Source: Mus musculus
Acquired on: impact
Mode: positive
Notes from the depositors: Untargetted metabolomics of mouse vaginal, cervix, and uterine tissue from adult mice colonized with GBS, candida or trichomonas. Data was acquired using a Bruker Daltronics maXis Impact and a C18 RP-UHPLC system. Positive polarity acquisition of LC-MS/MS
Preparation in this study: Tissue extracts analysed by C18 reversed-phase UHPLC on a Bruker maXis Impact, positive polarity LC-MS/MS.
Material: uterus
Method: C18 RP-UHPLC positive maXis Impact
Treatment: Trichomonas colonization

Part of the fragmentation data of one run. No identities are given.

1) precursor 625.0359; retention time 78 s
540.0060,101  622.0292,1000  623.0312,166

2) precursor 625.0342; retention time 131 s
540.0063,100  622.0293,1000  623.0319,173

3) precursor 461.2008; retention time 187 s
89.0592,27  110.0715,24  129.1033,52  139.1143,27
459.1844,479  461.2001,1000

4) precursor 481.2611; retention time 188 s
110.0746,56  129.1029,122  202.1111,51  479.2621,125
481.2612,1000

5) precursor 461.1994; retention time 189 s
102.0932,29  120.0830,28  129.1005,34  458.3327,42
459.1838,150  461.2004,1000

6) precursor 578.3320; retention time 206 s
84.0447,61  84.0820,93  86.0975,134  120.0824,121
129.1021,146  136.0757,52  493.2804,67  502.8029,49
578.3297,1000

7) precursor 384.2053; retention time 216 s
156.1391,132  178.1225,128  183.1498,250  205.1316,1000
206.1337,43

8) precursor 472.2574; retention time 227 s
86.0981,76  102.0915,32  110.0704,31  128.1101,32
133.0882,69  143.1156,35  173.1293,42  177.1140,39
403.1953,88  469.2491,211  469.7484,115  470.2565,49
472.2590,1000

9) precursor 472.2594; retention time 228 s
133.0847,72  177.1172,109  202.1095,48  469.2525,250
469.7515,85  470.2548,46  472.2601,1000

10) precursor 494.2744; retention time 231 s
129.1052,38  133.0872,52  144.0817,32  155.0730,38
333.0719,33  385.0582,47  386.0519,30  491.2722,87
491.7672,90  492.2760,42  494.2763,1000

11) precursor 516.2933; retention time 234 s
89.0623,88  157.1343,31  333.0685,41  385.0598,44
513.2739,49  513.7783,44  516.2926,1000

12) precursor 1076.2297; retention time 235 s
86.0994,260  104.0546,146  129.1061,357  149.0781,204
187.1482,258  201.1319,148  215.1433,224  243.1405,111
260.1134,1000  261.1161,213  344.1931,141  373.2020,385
374.2035,113  520.2653,143

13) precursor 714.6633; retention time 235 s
84.0471,265  84.0832,313  86.0990,403  102.0576,219
104.0555,281  120.0841,210  129.1059,1000  136.0792,396
149.0779,233  186.1291,186  187.1493,391  215.1454,244
260.1133,515  661.4246,204

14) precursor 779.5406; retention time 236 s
84.0835,289  86.0989,410  102.0581,201  104.0559,298
129.1059,1000  136.0789,263  149.0782,332  187.1494,404
201.1286,206  260.1130,748  373.1983,294  661.4213,215
725.9465,368  726.4468,319

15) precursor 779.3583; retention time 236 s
84.0833,305  86.0992,449  102.0582,217  104.0558,324
129.1057,1000  136.0792,302  149.0777,269  187.1492,424
201.1285,219  215.1447,229  260.1126,729  373.2004,269
725.9464,341  726.4421,230

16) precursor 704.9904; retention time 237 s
70.0675,213  84.0472,213  84.0836,428  86.0990,368
102.0578,295  104.0559,280  110.0740,231  120.0837,212
129.1060,1000  136.0791,466  149.0790,259  187.1486,368
215.1438,246  260.1123,624

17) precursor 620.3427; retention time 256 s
289.9433,58  331.9549,100  351.9613,87  353.9582,57
393.9708,200  413.9780,130  415.9720,152  455.9869,182
457.9854,60  475.9928,208  477.9895,397  540.0068,1000
541.0097,114  558.0176,355

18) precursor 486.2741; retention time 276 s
121.0502,27  134.0541,37  135.0688,45  203.0490,61
484.2568,101  486.2737,1000

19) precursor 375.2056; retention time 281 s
102.0916,15  121.0476,16  134.0588,47  135.0664,76
167.0541,17  246.1341,14  373.1933,112  375.2055,1000

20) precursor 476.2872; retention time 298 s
250.1774,378  251.1812,42  474.2767,47  476.2883,1000

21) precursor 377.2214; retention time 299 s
331.2175,39  375.2051,117  377.2211,1000

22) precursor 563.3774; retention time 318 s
104.1076,29  125.0005,7  184.0738,106  185.0779,10
325.0412,5  343.0488,28  503.2174,7  520.3620,8
542.3193,17  543.3318,10  563.3773,1000

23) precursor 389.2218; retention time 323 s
145.0992,13  389.2205,1000

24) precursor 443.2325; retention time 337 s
133.0656,47  413.1829,48  443.2332,1000

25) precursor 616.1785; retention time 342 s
393.9726,26  413.9785,22  437.1947,53  455.9868,23
475.9955,24  477.9912,33  540.0041,106  555.1702,29
556.1679,17  557.1636,296  558.0123,37  558.1647,99
614.1761,65  616.1768,1000

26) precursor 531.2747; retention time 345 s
119.0862,1000  120.0892,113  133.0655,139  135.0810,77
263.1288,86

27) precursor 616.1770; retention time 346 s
498.1518,13  540.0054,14  555.1689,24  557.1651,317
558.1669,137  559.1696,23  614.1812,72  616.1774,1000

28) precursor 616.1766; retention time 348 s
498.1521,15  540.0056,22  555.1686,22  557.1649,328
558.1661,113  559.1703,24  614.1807,65  616.1773,1000

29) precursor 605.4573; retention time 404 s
95.0858,104  105.0702,94  107.0856,96  119.0864,105
131.0856,181  143.0865,105  145.1029,113  149.0965,102
157.1025,110  169.1030,130  184.0742,94  213.1650,98
303.2328,222  605.4572,1000

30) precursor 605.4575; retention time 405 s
93.0701,151  95.0853,143  105.0706,131  107.0867,145
131.0861,159  133.1009,150  145.1026,201  149.0964,138
157.1009,135  184.0739,220  283.2660,129  303.2309,264
327.2349,126  605.4578,1000

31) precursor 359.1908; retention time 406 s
110.9771,52  129.9910,55  165.0041,71  201.0434,119
203.0656,57  247.0658,89  254.0840,67  265.0755,85
296.2473,60  341.1799,783  342.1789,69  342.2448,64
343.1889,54  359.1907,1000

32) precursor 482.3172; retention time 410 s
283.2643,1000  284.2678,213  341.3045,120  482.3151,51

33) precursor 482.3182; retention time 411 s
283.2641,1000  284.2669,235  341.3061,180  342.3103,48
482.3160,42

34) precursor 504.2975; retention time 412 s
102.0917,89  283.2646,1000  284.2668,232  341.3050,61
380.3146,57  504.2988,221

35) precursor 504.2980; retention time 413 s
102.0912,111  283.2642,1000  284.2670,233  341.3061,50
380.3148,58  504.2974,287

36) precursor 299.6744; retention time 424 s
104.1076,482  112.9927,238  125.0000,216  131.0021,206
136.9309,168  149.0136,123  154.9429,283  172.9527,203
184.0744,1000  190.9630,214  198.9698,295  210.9684,155
216.9803,304  228.9764,190

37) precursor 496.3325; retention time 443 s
184.0763,223  494.5645,74  496.3322,1000

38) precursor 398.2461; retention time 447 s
131.0840,27  184.0744,44  190.9634,25  297.2813,134
298.2841,35  331.2139,47  337.2100,58  396.2275,35
398.2454,1000

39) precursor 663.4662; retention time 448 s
184.0744,233  185.0779,17  207.9986,13  311.2926,14
477.3610,12  479.3337,15  622.0300,10  663.4667,1000

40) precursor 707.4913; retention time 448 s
184.0740,494  185.0741,34  311.2939,27  707.4922,1000

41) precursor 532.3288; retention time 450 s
102.0917,91  311.2959,1000  312.2993,239  408.3450,73
532.3287,324

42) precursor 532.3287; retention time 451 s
102.0918,115  311.2955,1000  312.2986,241  408.3467,73
532.3287,373

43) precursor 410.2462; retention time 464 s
184.0749,59  311.2942,1000  312.3002,128  337.2058,63
410.2417,118

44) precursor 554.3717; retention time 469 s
175.1364,17  184.0754,52  299.1958,155  300.1969,25
331.2173,27  371.2288,33  389.2488,25  411.3485,25
425.3100,17  426.3184,25  447.2936,18  478.3278,19
552.3987,19  554.3724,1000

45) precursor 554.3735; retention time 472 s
104.1056,13  184.0771,21  389.2513,21  411.3447,31
552.3713,15  554.3735,1000

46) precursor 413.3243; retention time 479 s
311.2954,307  312.2963,94  413.3242,1000

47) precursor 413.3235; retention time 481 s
311.2964,459  312.2985,94  413.3252,1000

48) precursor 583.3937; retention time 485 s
184.0725,8  389.2427,12  447.2868,10  505.3340,11
563.3674,11  581.3508,13  583.3937,1000

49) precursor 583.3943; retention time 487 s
117.0923,9  175.1312,9  184.0744,9  505.3315,11
563.3810,9  580.3544,12  581.3513,12  583.3926,1000

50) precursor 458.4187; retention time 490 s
85.0286,69  339.3260,1000  340.3293,301  456.4054,106
458.4204,100

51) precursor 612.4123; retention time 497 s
175.1303,14  184.0708,18  283.2677,10  505.3286,13
610.3856,11  612.4131,1000

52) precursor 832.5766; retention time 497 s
146.9821,108  184.0737,1000  185.0764,57  649.5145,101
650.5208,49  773.5085,100  774.5120,53  830.5522,55
832.5812,177

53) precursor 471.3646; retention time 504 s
251.0497,46  363.1758,115  471.3649,1000

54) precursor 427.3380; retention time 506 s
311.2960,154  339.3264,46  427.3382,1000

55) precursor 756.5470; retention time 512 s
146.9823,92  184.0733,1000  185.0771,50  613.5558,50
697.4705,41  756.5514,71

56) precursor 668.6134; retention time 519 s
283.2627,1000  284.2659,178  309.2780,126  311.2934,800
312.2981,195  665.4147,63  666.4193,55  666.6031,86
668.6183,330

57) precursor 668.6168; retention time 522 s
283.2627,1000  284.2664,195  309.2780,133  311.2932,910
312.2969,223  665.4128,41  666.5997,82  668.6157,364

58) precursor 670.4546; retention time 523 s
283.2620,752  284.2653,148  311.2935,727  312.2974,117
668.6176,305  670.4545,1000

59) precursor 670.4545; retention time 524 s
283.2630,651  284.2650,132  309.2772,30  311.2938,593
312.2970,131  668.6173,235  670.4532,1000

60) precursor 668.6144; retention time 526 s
283.2623,1000  284.2661,231  309.2778,118  311.2928,861
312.2993,194  666.5991,87  668.6169,325

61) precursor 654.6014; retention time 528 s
184.0749,56  255.2307,101  269.2459,436  270.2504,160
283.2628,1000  284.2672,218  295.2605,73  297.2775,738
298.2794,204  311.2936,473  312.2950,85  389.2448,51
651.4067,54  654.5997,595

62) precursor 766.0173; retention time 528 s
146.9812,49  184.0731,1000  185.0761,163  186.0776,69
707.4968,50  762.5867,54  766.0120,99

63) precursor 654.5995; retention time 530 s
255.2290,75  269.2451,375  270.2516,154  283.2624,1000
284.2667,146  297.2791,849  298.2824,113  305.1555,56
311.2934,633  312.2936,86  654.5975,722

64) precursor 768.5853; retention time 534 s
86.0967,42  146.9819,176  184.0726,1000  185.0767,66
561.5222,72  563.5367,46  583.5060,42  707.4935,240
708.4977,111  709.5101,87  766.5696,199  768.5834,130

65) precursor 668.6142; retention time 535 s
283.2617,1000  284.2654,235  309.2780,128  311.2936,871
312.2969,185  665.4301,43  665.4961,73  666.4983,45
666.6019,91  668.6152,427

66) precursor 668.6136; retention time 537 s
283.2624,1000  284.2654,167  309.2767,137  311.2932,797
312.2958,161  666.5970,77  668.6149,370

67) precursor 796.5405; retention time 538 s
146.9817,123  184.0729,1000  185.0754,56  611.4583,45
613.4763,232  614.4800,96  655.5595,59  734.5145,47
737.4695,220  738.4733,83  793.5759,53  794.5346,249
795.0355,223  796.5411,230

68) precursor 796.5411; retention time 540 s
146.9818,143  184.0728,1000  185.0765,48  613.4748,196
614.4815,82  655.5624,50  737.4690,183  738.4715,91
780.5468,59  794.5328,260  795.0314,212  796.5425,196

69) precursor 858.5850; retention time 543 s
86.0976,65  146.9808,223  184.0728,1000  207.9991,48
653.5512,65  673.5111,52  675.5274,186  676.5268,87
677.5418,62  799.5212,215  800.5224,121  803.4716,59
856.5605,96  858.5884,508

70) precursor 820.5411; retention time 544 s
146.9814,109  184.0727,1000  185.0753,59  637.4768,163
638.4816,49  639.4921,65  756.5430,58  761.4678,155
762.4688,59  763.4798,66  818.5858,84  820.5390,153

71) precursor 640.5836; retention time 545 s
255.2307,385  256.2337,57  283.2617,1000  284.2660,181
311.2925,379  312.2944,88  615.3991,63  615.7279,43
640.5829,377

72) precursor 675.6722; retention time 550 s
100.0747,55  109.0983,60  142.1207,62  149.1285,51
156.1387,55  184.0731,881  303.3015,175  321.3148,197
338.3403,1000  339.3430,255  672.4915,83  673.4308,134
673.7617,117  674.0974,74

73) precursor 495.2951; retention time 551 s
494.5619,305  495.2968,1000  495.5670,101

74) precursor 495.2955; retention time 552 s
494.5621,177  495.2958,1000  495.5672,61

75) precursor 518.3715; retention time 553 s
305.1281,240  306.1340,43  361.1902,1000  362.1918,208
417.2525,486  418.2560,154  451.3719,43  473.3146,260
474.3144,76

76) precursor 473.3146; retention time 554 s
249.0663,231  305.1268,407  306.1370,58  361.1899,1000
362.1925,243  417.2501,201  418.2561,80  473.3095,44

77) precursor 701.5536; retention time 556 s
184.0723,1000  185.0771,50  339.2868,44  698.1235,152
698.4608,248  698.7874,148  699.1251,89

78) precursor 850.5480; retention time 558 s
146.9809,335  184.0730,458  577.5181,112  599.4982,215
600.5037,123  665.5042,114  723.4860,351  724.4868,121
782.5597,1000  783.5628,544  784.5653,187  789.4969,141
847.5482,81  848.5609,104

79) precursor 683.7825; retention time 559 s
283.2623,149  297.2806,132  298.2826,84  311.2936,171
680.7657,56  683.7801,1000

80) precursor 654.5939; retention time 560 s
255.2304,102  269.2447,510  270.2487,130  283.2602,1000
284.2621,246  297.2399,60  297.2758,750  298.2776,177
299.2837,45  311.2913,656  312.2933,126  651.7445,43
654.5962,608

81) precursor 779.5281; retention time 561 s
86.0958,97  146.9809,1000  164.9906,72  184.0720,178
467.2473,44  577.5140,360  578.5167,110  599.4958,606
600.4968,182  723.4868,695  724.4894,232  725.4923,43
779.5273,50

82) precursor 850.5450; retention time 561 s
86.0953,89  146.9805,308  184.0715,443  577.5170,95
599.4921,183  600.5020,99  664.4942,88  723.4870,357
724.4877,174  782.5589,1000  783.5632,585  784.5663,156
789.4894,82  848.5546,99

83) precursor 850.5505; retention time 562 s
86.0961,129  146.9811,654  184.0717,390  577.5127,124
599.4954,253  600.4976,116  664.4942,89  723.4853,353
724.4891,136  782.5593,1000  783.5635,509  784.5722,122
789.4863,97  848.5660,146

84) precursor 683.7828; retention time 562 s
283.2639,112  297.2757,200  298.2808,55  309.2792,81
311.2962,203  680.6105,54  683.7822,1000

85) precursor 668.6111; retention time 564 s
283.2614,1000  284.2652,187  309.2753,64  311.2922,879
312.2956,218  666.5970,49  668.6124,444

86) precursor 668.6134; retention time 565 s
283.2607,1000  284.2639,207  309.2755,76  311.2918,942
312.2964,216  668.6107,420

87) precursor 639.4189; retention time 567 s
255.2299,173  256.2351,44  283.2609,425  284.2629,94
285.2699,35  311.2890,219  312.2966,74  636.4180,41
639.4178,1000

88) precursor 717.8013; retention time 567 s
184.0715,527  226.9482,46  540.4654,39  577.5070,54
715.4420,78  715.5026,84  717.8002,1000

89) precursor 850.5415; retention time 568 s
86.0942,68  146.9806,382  184.0716,393  577.5192,82
599.4983,196  600.4962,79  723.4860,350  724.4897,174
782.5597,1000  783.5609,512  784.5671,113  789.4922,134
847.5470,61  848.5591,108

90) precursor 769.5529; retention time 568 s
86.0952,43  146.9812,182  184.0718,1000  185.0745,59
697.4678,44  707.4924,71  709.5095,57  723.4865,61
756.5477,72  766.5583,59

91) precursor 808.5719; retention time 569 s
86.0960,42  146.9805,353  184.0718,1000  185.0756,58
603.5269,91  625.5101,180  626.5111,60  627.5234,80
749.5012,191  750.5065,94  751.5128,81  808.5700,334
